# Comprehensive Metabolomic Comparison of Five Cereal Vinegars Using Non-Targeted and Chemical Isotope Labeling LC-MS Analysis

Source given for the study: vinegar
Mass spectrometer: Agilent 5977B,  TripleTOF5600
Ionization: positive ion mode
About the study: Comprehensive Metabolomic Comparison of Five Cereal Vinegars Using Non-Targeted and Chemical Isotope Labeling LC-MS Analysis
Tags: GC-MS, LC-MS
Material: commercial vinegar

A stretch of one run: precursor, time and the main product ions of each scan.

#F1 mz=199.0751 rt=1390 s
# Strong (above 50% of base peak)
128.0605, 152.0606
# Medium (15-50%)
115.0537, 127.0525, 141.0683, 151.0534, 153.0679
# Weak (below 15%)
65.0399, 77.0393, 91.0535, 102.0475, 103.0516, 105.0341, 126.0461, 143.0841, 150.0453, 170.0717, 199.0750

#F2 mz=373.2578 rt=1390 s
# Strong (above 50% of base peak)
268.9945, 357.0659
# Medium (15-50%)
73.0494, 250.9741, 252.9660, 267.0002, 281.0617, 291.2336, 319.2285
# Weak (below 15%)
93.0729, 95.0493, 121.0979, 121.1077, 127.0711, 135.0186, 149.0440, 157.0970, 180.9678, 207.0219, 208.9887, 223.9458, 267.0250, 267.9984, 270.9749, 283.0431, 287.0090, 355.0769, 357.0898

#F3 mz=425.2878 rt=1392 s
# Strong (above 50% of base peak)
425.2859
# Weak (below 15%)
147.9931, 227.0419, 266.0565, 335.2232, 353.2411, 366.1379

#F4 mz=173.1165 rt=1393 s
# Strong (above 50% of base peak)
90.9037
# Medium (15-50%)
76.0240, 131.9294
# Weak (below 15%)
51.9402, 55.9384, 56.9476, 60.9872, 62.9835, 103.0280, 115.0546, 132.0094

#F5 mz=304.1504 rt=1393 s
# Strong (above 50% of base peak)
203.1548, 231.1574
# Medium (15-50%)
69.0756, 136.1102, 172.8625
# Weak (below 15%)
80.0510

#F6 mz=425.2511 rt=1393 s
# Strong (above 50% of base peak)
227.0324, 335.2200
# Medium (15-50%)
228.0396, 407.2512
# Weak (below 15%)
198.0337

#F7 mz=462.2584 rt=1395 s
# Strong (above 50% of base peak)
120.0803
# Medium (15-50%)
73.0492, 356.2057
# Weak (below 15%)
86.0982

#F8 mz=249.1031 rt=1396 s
# Strong (above 50% of base peak)
205.0770, 206.0821, 234.0803, 249.1037
# Medium (15-50%)
152.0504
# Weak (below 15%)
55.9367, 57.0340, 91.0594, 132.0774, 153.0253, 205.0602, 206.0683

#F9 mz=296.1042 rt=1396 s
# Strong (above 50% of base peak)
221.0577, 296.1057
# Medium (15-50%)
165.0684, 192.0533, 220.0508, 235.0690, 249.0556
# Weak (below 15%)
155.0817, 162.8308, 164.0613, 172.8565, 176.0556, 178.0823, 181.0637, 182.0714, 189.0721, 193.0633, 207.0794, 210.0724, 217.0680, 225.0919, 235.0900, 238.0623, 248.0385, 253.0770, 253.0927, 263.0664, 281.0959

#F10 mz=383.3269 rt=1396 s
# Strong (above 50% of base peak)
365.3120
# Medium (15-50%)
147.1240, 348.2805
# Weak (below 15%)
81.0669, 167.0666

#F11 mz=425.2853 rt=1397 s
# Strong (above 50% of base peak)
353.2261
# Medium (15-50%)
81.0650

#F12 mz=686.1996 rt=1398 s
# Strong (above 50% of base peak)
357.0638, 686.2025
# Medium (15-50%)
341.0175, 342.0199, 343.0057, 429.0874, 431.0695, 431.0903
# Weak (below 15%)
147.0659, 207.0324, 269.0080, 355.0660, 357.0892

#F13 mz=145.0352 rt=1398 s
# Strong (above 50% of base peak)
62.9839
# Medium (15-50%)
57.9386, 60.9862, 62.9293, 84.9607, 104.0053
# Weak (below 15%)
53.0416, 55.9409, 57.0362, 70.0678, 71.0464

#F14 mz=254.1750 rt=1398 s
# Strong (above 50% of base peak)
208.1675
# Weak (below 15%)
53.0418, 67.0600, 72.0796, 95.0837, 109.0997, 138.1142, 138.1233

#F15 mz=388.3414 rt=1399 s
# Strong (above 50% of base peak)
266.9940, 355.0704
# Medium (15-50%)
73.0488, 248.9884, 250.9669, 281.0523, 307.2715
# Weak (below 15%)
101.0591, 111.0501, 111.0804, 129.0558, 147.0608, 371.0973

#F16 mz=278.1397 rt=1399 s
# Strong (above 50% of base peak)
232.1306
# Medium (15-50%)
162.8334, 164.0702, 176.0652, 176.0734
# Weak (below 15%)
91.0532, 190.0911

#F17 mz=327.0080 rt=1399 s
# Strong (above 50% of base peak)
98.9858
# Medium (15-50%)
151.0584, 152.0639, 153.0705, 168.0549, 215.0298, 233.0367
# Weak (below 15%)
51.0282, 77.0411, 80.9719, 111.0778, 158.9738, 174.9926, 215.0159, 226.0762, 227.0705, 228.0839, 251.0342, 291.0323

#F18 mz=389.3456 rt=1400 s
# Strong (above 50% of base peak)
267.9951, 356.0724
# Medium (15-50%)
73.0502, 74.0470, 250.9664, 251.9645, 266.9826, 266.9999

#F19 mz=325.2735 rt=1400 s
# Strong (above 50% of base peak)
111.0807
# Medium (15-50%)
307.2545
# Weak (below 15%)
55.0224

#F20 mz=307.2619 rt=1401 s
# Strong (above 50% of base peak)
82.9899, 111.0784
# Medium (15-50%)
140.9139
# Weak (below 15%)
55.0169, 55.0222, 56.9455, 83.0510, 224.8519

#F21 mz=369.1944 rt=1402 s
# Strong (above 50% of base peak)
211.0627, 369.1940
# Medium (15-50%)
181.0566, 251.0941, 333.1572, 333.1777, 351.1835
# Weak (below 15%)
110.9768, 149.0260, 165.0559, 191.0353, 195.0534, 221.0473, 223.0999, 237.0847, 240.0613, 333.1946

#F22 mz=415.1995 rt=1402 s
# Strong (above 50% of base peak)
369.1932
# Medium (15-50%)
211.0627, 333.1760
# Weak (below 15%)
181.0501, 205.0406, 240.0635, 251.0972, 351.1893

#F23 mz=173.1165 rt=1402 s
# Strong (above 50% of base peak)
90.9033
# Medium (15-50%)
67.0558, 76.0209, 103.0315, 128.0593, 131.9300
# Weak (below 15%)
53.0090, 55.0577, 55.9346, 70.0530, 72.9377, 80.9976, 88.0109, 90.9766

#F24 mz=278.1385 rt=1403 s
# Strong (above 50% of base peak)
232.1354
# Medium (15-50%)
164.0729, 176.0772, 190.0852
# Weak (below 15%)
68.0187, 82.0329, 94.0661, 122.0251, 176.0683, 219.1727, 232.1142, 260.0894, 278.1393

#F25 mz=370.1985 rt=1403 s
# Strong (above 50% of base peak)
181.0553, 212.0655
# Medium (15-50%)
110.9784, 252.0925, 352.1871

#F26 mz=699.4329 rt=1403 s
# Strong (above 50% of base peak)
699.4314
# Medium (15-50%)
333.1765, 369.1856, 369.2047
# Weak (below 15%)
211.0681, 351.1754, 351.2039, 369.1312

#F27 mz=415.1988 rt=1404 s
# Strong (above 50% of base peak)
369.1975
# Medium (15-50%)
211.0617, 333.1715, 351.1835
# Weak (below 15%)
181.0507, 239.0606, 315.1692, 369.1597, 369.1710

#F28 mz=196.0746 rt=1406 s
# Strong (above 50% of base peak)
167.0681
# Medium (15-50%)
67.9419, 139.0559, 168.0771
# Weak (below 15%)
108.0476

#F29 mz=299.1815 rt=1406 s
# Strong (above 50% of base peak)
205.0012, 250.9833, 267.0095, 283.0473, 299.1839
# Medium (15-50%)
181.0003, 191.9973, 248.9966, 267.0277, 283.0569
# Weak (below 15%)
57.0760, 73.0475, 95.0831, 191.0061

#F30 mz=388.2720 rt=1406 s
# Strong (above 50% of base peak)
266.9977, 355.0685
# Medium (15-50%)
73.0480, 250.9659, 281.0492
# Weak (below 15%)
55.0521, 101.0578, 129.0525, 191.0052, 207.0390, 249.0028, 265.0163, 275.2040, 371.1134

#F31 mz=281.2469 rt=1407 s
# Strong (above 50% of base peak)
248.9827
# Medium (15-50%)
149.0256, 150.0269, 151.0335, 191.0821, 207.0359, 265.0232
# Weak (below 15%)
122.0235, 123.0389, 150.0398, 151.0199, 193.9016, 201.8771

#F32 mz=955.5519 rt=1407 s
# Strong (above 50% of base peak)
618.3454, 695.4040, 824.4417, 955.5571
# Medium (15-50%)
217.1326, 245.1241, 358.1928, 435.2710, 487.2531, 554.3093, 582.3102, 582.3321, 618.3178, 667.4114, 667.4241, 695.4285
# Weak (below 15%)
217.1201, 330.2181, 358.2109, 487.2275, 554.3326

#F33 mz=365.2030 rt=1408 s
# Strong (above 50% of base peak)
252.1206, 365.2033

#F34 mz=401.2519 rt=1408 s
# Strong (above 50% of base peak)
295.2223
# Medium (15-50%)
141.1250, 277.2162
# Weak (below 15%)
69.0714, 163.1147

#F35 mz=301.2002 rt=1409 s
# Strong (above 50% of base peak)
70.0660, 84.9575

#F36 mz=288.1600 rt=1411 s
# Strong (above 50% of base peak)
242.1501
# Medium (15-50%)
128.0644, 143.0846, 214.1543
# Weak (below 15%)
105.0662, 108.0841, 129.0745, 130.0818, 145.1035, 157.0924, 171.1102, 172.0918, 172.1090, 198.1297, 242.1756

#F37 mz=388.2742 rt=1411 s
# Strong (above 50% of base peak)
266.9982, 355.0672
# Medium (15-50%)
73.0493, 250.9646, 281.0481
# Weak (below 15%)
111.0417, 129.0519, 147.0648, 155.1077, 190.9934, 200.0952, 207.0275, 222.9424, 248.9897, 265.0253, 268.9845, 339.0334, 371.0777, 371.1062, 388.2710

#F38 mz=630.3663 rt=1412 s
# Strong (above 50% of base peak)
630.3750
# Medium (15-50%)
558.3398
# Weak (below 15%)
388.2270, 501.3392

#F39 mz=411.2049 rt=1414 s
# Strong (above 50% of base peak)
333.1686
# Medium (15-50%)
351.1759
# Weak (below 15%)
241.8783

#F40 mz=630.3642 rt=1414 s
# Strong (above 50% of base peak)
630.3687
# Weak (below 15%)
501.3001, 557.3300, 602.3510

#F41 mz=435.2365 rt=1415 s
# Strong (above 50% of base peak)
435.2387
# Medium (15-50%)
279.2359, 300.1152
# Weak (below 15%)
98.9774, 136.0513, 147.1215, 201.0327, 277.1715, 417.2482

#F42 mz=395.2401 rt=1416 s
# Strong (above 50% of base peak)
395.2372
# Medium (15-50%)
335.2201
# Weak (below 15%)
317.2037

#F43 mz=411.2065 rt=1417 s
# Strong (above 50% of base peak)
333.1671, 351.1772
# Medium (15-50%)
333.1853
# Weak (below 15%)
225.0656, 306.1165

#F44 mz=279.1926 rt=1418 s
# Strong (above 50% of base peak)
149.0231
# Weak (below 15%)
65.0406, 93.0336, 121.0278, 201.0460

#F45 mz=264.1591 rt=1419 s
# Strong (above 50% of base peak)
164.1011, 191.0050, 207.0282
# Medium (15-50%)
84.9585, 115.0537, 146.0893, 160.0728
# Weak (below 15%)
55.0572, 127.8693, 190.9902

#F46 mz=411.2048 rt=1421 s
# Strong (above 50% of base peak)
333.1703
# Medium (15-50%)
351.1655, 351.1909
# Weak (below 15%)
84.9582, 119.0117, 181.0534, 207.0673, 216.9964

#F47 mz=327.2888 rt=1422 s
# Strong (above 50% of base peak)
98.9839
# Medium (15-50%)
152.0624, 153.0693, 168.0563, 174.9873, 215.0242, 251.0488
# Weak (below 15%)
67.0575, 77.0393, 80.9718, 80.9786, 81.0738, 119.0848, 121.0960, 141.0695, 151.0516, 180.8756, 184.8624, 202.0729, 228.0957, 229.0931

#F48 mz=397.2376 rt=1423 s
# Strong (above 50% of base peak)
281.2510
# Medium (15-50%)
55.0608

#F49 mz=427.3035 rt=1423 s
# Strong (above 50% of base peak)
427.3035
# Medium (15-50%)
349.1427

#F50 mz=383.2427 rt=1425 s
# Strong (above 50% of base peak)
69.0726, 81.0714, 249.1524
# Medium (15-50%)
77.0381, 117.0760

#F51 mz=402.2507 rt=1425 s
# Strong (above 50% of base peak)
367.2119
# Medium (15-50%)
167.1039, 232.1834, 247.1611, 293.1879, 330.2015, 348.2230
# Weak (below 15%)
90.0548, 95.0934, 133.1053, 139.1112, 149.1018, 177.0911, 187.1482, 214.9261, 232.1723, 237.1086, 265.1679, 265.1817, 275.1535, 293.1299, 303.2320, 384.3110
